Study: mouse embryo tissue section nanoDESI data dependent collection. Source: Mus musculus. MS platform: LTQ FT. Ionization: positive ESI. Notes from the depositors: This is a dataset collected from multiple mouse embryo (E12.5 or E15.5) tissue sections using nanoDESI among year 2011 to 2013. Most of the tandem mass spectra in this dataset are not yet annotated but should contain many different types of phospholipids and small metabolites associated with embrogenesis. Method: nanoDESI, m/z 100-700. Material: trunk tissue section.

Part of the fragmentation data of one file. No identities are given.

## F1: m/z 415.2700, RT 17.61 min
397.274:2 396.399:2 383.233:2 371.209:2 356.924:5 356.114:1 304.181:1 303.099:12 302.119:100 301.128:49 268.133:1 227.099:1 190.085:3 189.041:5 172.072:2 171.036:6

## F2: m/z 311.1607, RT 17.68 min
294.197:8 293.151:38 292.239:18 282.210:20 280.199:15 279.197:89 278.125:100 267.198:7 251.062:23 250.236:13 239.084:19 236.226:13 235.113:31 223.178:8 222.157:23 221.169:13 211.152:7 142.954:34

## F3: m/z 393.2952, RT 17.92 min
375.195:2 374.183:3 361.380:3 349.344:1 335.327:1 290.187:2 281.135:100 279.982:4 278.917:14 261.109:1 167.052:6 150.011:3 148.966:37

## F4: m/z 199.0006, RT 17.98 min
181.030:10 180.075:2 171.007:2 168.935:9 167.986:2 166.980:15 166.087:4 163.130:1 155.092:2 152.071:1 140.961:2 139.038:3 137.966:100 136.962:19 124.095:2 120.917:19 113.092:2 112.083:3

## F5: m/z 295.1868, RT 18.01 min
279.195:17 278.028:15 277.118:15 269.199:8 266.191:21 265.207:8 264.162:48 263.217:54 252.219:11 237.091:20 236.146:24 235.181:12 221.214:11 211.108:7 209.149:11 195.096:14 183.998:11 182.998:100

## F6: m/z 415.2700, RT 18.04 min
397.192:2 396.405:2 383.183:2 382.232:1 371.198:2 356.932:5 354.138:1 303.112:13 302.085:100 301.119:48 190.016:3 188.930:6 171.922:3 171.001:6

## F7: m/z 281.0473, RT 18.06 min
268.055:6 265.145:18 263.150:40 262.138:12 250.310:17 249.175:100 248.175:40 236.132:6 223.134:8 221.050:73 220.101:10 209.043:5 206.067:49 204.968:16 199.000:3

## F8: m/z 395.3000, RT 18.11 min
377.339:11 363.142:21 362.265:7 352.227:4 351.266:10 337.124:3 336.277:6 335.265:5 327.192:5 319.023:4 291.202:3 283.237:12 282.130:100 281.131:65 249.138:4 209.073:12 191.133:4 169.113:4

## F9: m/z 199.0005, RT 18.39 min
181.968:1 181.025:9 180.082:2 171.080:1 168.873:8 168.204:2 167.030:14 166.135:4 151.965:2 141.001:2 139.067:3 137.988:100 137.083:16 124.049:1 122.011:1 120.975:11 113.115:2 112.104:2

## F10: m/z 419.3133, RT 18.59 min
401.231:7 400.321:5 389.227:2 387.254:16 386.408:3 381.182:1 361.091:1 333.134:3 294.040:7 293.191:100 274.799:29 171.091:1 149.018:17

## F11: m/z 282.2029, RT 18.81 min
266.115:2 265.182:12 264.267:1 263.077:5 251.200:4 250.139:100 249.080:21 238.180:1 221.183:1 209.185:1 207.090:1

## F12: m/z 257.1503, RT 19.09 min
243.182:2 239.183:14 238.185:7 230.053:9 229.052:9 227.084:100 226.149:19 225.163:18 224.167:26 220.226:5 198.979:46 198.049:14 197.111:65 185.031:33 184.046:4 167.182:2 113.074:21 96.056:15

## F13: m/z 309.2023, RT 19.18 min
293.226:11 292.159:11 291.076:19 282.078:5 280.243:5 279.145:9 278.128:36 277.151:78 267.150:3 266.185:3 251.151:8 250.107:4 249.160:6 235.151:13 222.163:14 221.050:100 142.991:8 111.023:24

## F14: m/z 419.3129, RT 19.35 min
402.139:3 401.300:10 400.266:5 389.091:1 387.279:27 386.329:6 375.273:1 361.182:1 333.237:7 321.172:5 294.317:2 293.106:100

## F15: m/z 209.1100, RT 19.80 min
191.092:25 190.049:54 177.137:9 176.116:87 165.091:3 150.046:7 149.033:19 148.045:100

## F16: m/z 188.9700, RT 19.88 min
172.116:26 171.084:48 170.209:10 157.049:1 156.085:2 145.031:7 144.143:31 130.875:100 130.098:10 121.057:6 117.145:4 111.107:4 100.139:1

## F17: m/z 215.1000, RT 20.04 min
198.191:8 197.133:6 196.121:3 184.992:25 182.973:7 181.979:3 179.216:1 155.033:2 143.115:1 142.067:1 141.149:13 137.059:12 136.008:26 127.086:22 113.066:2 100.958:14 95.998:100
